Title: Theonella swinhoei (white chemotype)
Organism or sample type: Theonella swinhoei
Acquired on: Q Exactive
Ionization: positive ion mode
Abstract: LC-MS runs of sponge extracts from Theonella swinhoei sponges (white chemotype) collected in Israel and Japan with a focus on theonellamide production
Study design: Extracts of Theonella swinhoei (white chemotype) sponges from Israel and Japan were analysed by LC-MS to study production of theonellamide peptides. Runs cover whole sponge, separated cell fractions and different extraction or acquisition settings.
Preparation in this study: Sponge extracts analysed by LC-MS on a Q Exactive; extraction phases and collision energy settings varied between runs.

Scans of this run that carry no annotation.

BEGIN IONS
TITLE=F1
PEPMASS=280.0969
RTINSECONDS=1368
57.071 11
69.071 5
81.071 5
83.086 4
84.960 4
90.948 8
95.086 5
100.991 9
118.943 50
136.953 42
146.996 8
149.023 52
150.027 5
160.990 50
165.007 17
177.005 4
179.000 100
180.003 7
183.018 6
191.023 9
END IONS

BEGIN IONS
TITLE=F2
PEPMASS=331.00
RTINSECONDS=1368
98.985 100
174.992 7
176.989 6
217.047 8
231.054 4
245.069 10
263.080 6
313.204 9
329.172 16
END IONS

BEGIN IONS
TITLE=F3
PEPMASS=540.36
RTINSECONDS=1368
227.201 100
228.204 16
253.141 35
254.144 6
309.203 36
310.207 7
461.288 4
END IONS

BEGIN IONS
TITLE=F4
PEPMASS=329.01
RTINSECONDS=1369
98.985 100
174.992 11
176.989 4
217.047 7
313.205 4
END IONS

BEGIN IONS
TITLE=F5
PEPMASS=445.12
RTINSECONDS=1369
149.045 15
157.084 18
158.002 8
167.055 26
202.029 13
225.043 15
231.054 18
246.031 7
247.026 79
248.029 7
249.064 10
265.037 10
274.013 34
275.021 44
285.173 12
288.065 15
292.024 9
295.194 8
299.188 6
303.184 9
306.076 9
309.203 18
311.189 10
313.205 45
314.207 8
324.986 8
329.172 10
331.215 21
341.016 6
341.237 11
342.996 12
359.028 100
360.029 33
361.026 23
387.146 12
443.295 26
END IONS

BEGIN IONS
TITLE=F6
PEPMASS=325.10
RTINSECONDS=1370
98.985 100
149.023 16
174.992 17
177.054 4
END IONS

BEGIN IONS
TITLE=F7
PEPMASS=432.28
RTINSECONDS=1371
120.089 12
127.073 7
129.055 6
133.065 8
133.086 14
135.081 53
136.084 6
147.065 5
203.022 8
213.043 9
231.017 4
231.054 100
232.057 9
246.030 8
247.027 23
249.027 11
249.064 66
250.068 7
267.037 6
273.042 4
285.173 4
299.189 8
311.294 20
312.298 6
313.204 11
315.162 8
317.199 5
328.183 4
329.177 22
330.180 5
333.172 4
343.179 8
347.189 6
361.190 4
371.174 5
END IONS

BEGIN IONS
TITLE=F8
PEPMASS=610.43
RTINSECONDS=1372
175.097 20
177.055 27
195.065 7
227.201 100
228.204 11
231.054 4
239.094 9
283.263 5
285.009 11
299.061 8
309.203 9
313.205 4
325.176 7
355.070 18
356.070 5
608.360 5
END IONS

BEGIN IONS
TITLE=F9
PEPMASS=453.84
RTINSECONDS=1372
199.169 8
227.201 100
228.204 18
231.054 5
251.023 5
269.033 8
309.203 8
END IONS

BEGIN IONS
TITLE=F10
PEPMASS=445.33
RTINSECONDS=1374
133.086 6
149.023 6
149.045 15
157.084 19
158.002 8
167.055 27
202.029 16
225.043 14
231.054 18
245.982 7
247.026 100
248.029 11
249.064 11
265.036 10
274.013 43
275.021 49
285.173 10
288.065 19
292.023 10
295.194 8
303.183 8
306.076 10
309.203 18
311.189 8
313.204 42
314.207 7
324.985 7
329.172 12
331.215 17
341.236 11
342.995 11
359.028 99
360.029 34
361.026 24
387.146 18
443.295 27
END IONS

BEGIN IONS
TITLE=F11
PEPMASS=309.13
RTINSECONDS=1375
149.023 100
150.027 11
177.055 17
309.130 7
END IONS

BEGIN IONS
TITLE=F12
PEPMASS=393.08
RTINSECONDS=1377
149.023 100
150.027 12
167.034 7
173.132 5
227.200 29
231.053 4
237.019 6
251.022 7
255.020 4
269.033 6
END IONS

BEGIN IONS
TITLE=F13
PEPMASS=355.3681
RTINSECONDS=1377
55.055 21
57.071 74
67.055 26
69.071 81
71.086 62
73.048 27
81.070 55
83.086 100
84.960 14
85.102 33
91.058 32
93.070 20
95.086 68
97.065 23
97.102 89
100.076 28
107.086 24
109.102 45
111.081 24
111.117 44
114.092 32
121.101 41
123.117 21
125.096 20
128.107 15
135.117 41
149.133 26
163.148 16
285.009 21
285.173 19
293.178 21
303.184 15
311.189 42
313.204 41
331.215 15
338.341 21
END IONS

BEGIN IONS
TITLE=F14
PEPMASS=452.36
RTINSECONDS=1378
227.200 100
228.204 16
251.022 5
269.033 7
END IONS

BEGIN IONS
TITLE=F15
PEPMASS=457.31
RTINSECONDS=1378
133.086 7
135.081 8
146.117 2
165.037 2
165.091 2
167.054 1
169.026 3
171.099 7
172.094 12
173.079 4
203.022 2
228.232 4
231.053 4
249.064 3
277.162 5
293.177 1
295.171 6
297.173 1
309.203 7
311.189 4
313.203 4
315.184 2
321.208 2
325.207 1
327.220 2
329.171 2
331.210 2
333.248 2
337.179 3
339.226 2
341.236 2
352.358 2
355.192 5
356.204 2
357.207 3
457.313 100
END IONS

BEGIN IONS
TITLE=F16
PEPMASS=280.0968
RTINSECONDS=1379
57.071 8
90.948 7
100.991 6
118.943 58
136.953 36
146.996 6
149.023 38
160.990 52
165.007 9
177.005 4
179.000 100
180.003 7
191.023 5
END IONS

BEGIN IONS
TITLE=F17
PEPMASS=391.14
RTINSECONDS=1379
149.023 100
150.027 9
167.034 7
173.133 4
203.022 6
213.043 6
225.043 5
231.054 49
232.057 6
245.982 7
249.027 5
249.064 24
251.023 8
269.033 6
285.010 4
286.009 8
287.007 7
356.070 9
357.068 9
END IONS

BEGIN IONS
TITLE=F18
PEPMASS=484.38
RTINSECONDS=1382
149.023 4
175.133 8
177.112 10
184.073 30
227.201 100
228.204 21
228.232 11
231.054 13
249.065 6
253.141 60
254.144 9
275.992 5
309.203 29
310.207 6
313.203 9
329.173 4
331.213 6
339.220 5
376.288 9
389.251 8
394.300 33
395.303 11
402.293 6
410.273 5
422.294 14
423.295 5
425.139 5
447.294 8
482.263 16
END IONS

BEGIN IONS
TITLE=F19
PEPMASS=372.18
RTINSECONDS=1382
129.055 5
213.043 4
231.054 30
249.064 13
268.263 8
268.978 13
285.009 100
286.010 30
287.007 21
299.061 8
313.204 9
331.214 4
343.080 5
355.070 19
356.071 8
357.068 6
END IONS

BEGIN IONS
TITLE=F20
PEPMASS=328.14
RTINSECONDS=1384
98.985 100
174.992 13
217.047 7
328.140 5
END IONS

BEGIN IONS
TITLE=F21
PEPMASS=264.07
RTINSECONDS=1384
55.935 21
56.966 18
57.071 18
71.086 15
71.930 11
72.938 40
84.960 100
89.940 12
90.948 54
98.976 16
100.991 23
116.964 44
116.986 11
118.943 13
130.979 28
131.001 12
131.987 19
132.995 12
134.974 25
146.996 26
148.990 36
149.012 11
149.961 24
164.984 13
165.007 52
174.991 16
175.064 14
175.977 63
179.000 12
183.018 19
191.022 17
193.002 12
193.987 30
203.022 15
204.008 16
219.090 12
END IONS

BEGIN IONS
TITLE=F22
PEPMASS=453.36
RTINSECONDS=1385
227.201 100
228.204 18
END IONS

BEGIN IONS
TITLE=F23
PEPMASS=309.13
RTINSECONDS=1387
149.023 100
150.027 11
177.055 16
197.078 5
309.131 13
END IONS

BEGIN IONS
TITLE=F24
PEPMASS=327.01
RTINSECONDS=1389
98.985 100
174.992 13
217.047 5
325.199 6
END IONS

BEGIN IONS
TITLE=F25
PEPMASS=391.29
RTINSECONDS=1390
149.023 100
150.027 10
167.034 7
203.022 5
213.043 7
225.043 5
231.054 48
232.058 5
245.982 5
249.027 4
249.064 27
251.022 8
269.033 7
285.010 7
286.010 9
287.007 8
313.206 4
356.070 9
357.067 9
END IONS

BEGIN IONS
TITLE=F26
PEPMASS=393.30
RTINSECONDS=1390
149.023 100
150.027 13
167.034 7
227.200 28
231.053 7
251.022 5
269.033 5
309.204 4
313.205 4
393.295 18
END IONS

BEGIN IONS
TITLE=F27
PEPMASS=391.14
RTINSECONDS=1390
149.023 100
150.027 9
167.034 8
203.022 5
213.043 7
231.054 50
232.057 5
245.982 5
249.028 4
249.064 24
251.022 7
269.033 7
285.009 6
286.010 9
287.007 8
313.205 4
329.171 5
356.070 8
357.068 10
END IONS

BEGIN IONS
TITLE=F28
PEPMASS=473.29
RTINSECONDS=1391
133.086 6
135.003 5
135.080 8
157.122 7
175.133 7
185.115 10
191.022 6
203.022 6
207.102 7
213.042 7
228.232 5
231.054 52
242.284 7
244.263 11
249.064 25
253.141 18
277.161 6
293.178 13
295.170 5
295.200 7
309.202 11
311.189 30
312.193 6
313.204 61
329.172 6
331.215 25
339.220 10
341.236 16
342.239 4
343.179 7
357.261 4
360.323 5
361.190 6
394.300 5
401.164 6
473.287 100
END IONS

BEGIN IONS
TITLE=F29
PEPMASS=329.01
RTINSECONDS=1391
98.985 100
174.992 11
176.989 4
217.047 8
313.204 6
END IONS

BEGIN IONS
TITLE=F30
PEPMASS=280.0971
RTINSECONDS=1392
56.966 5
57.071 10
69.071 5
81.070 5
84.960 6
90.948 7
95.086 5
98.976 4
100.991 12
118.943 55
136.953 40
146.996 10
149.023 43
150.027 4
160.990 51
165.007 21
177.005 5
179.000 100
180.003 7
183.018 7
191.023 11
END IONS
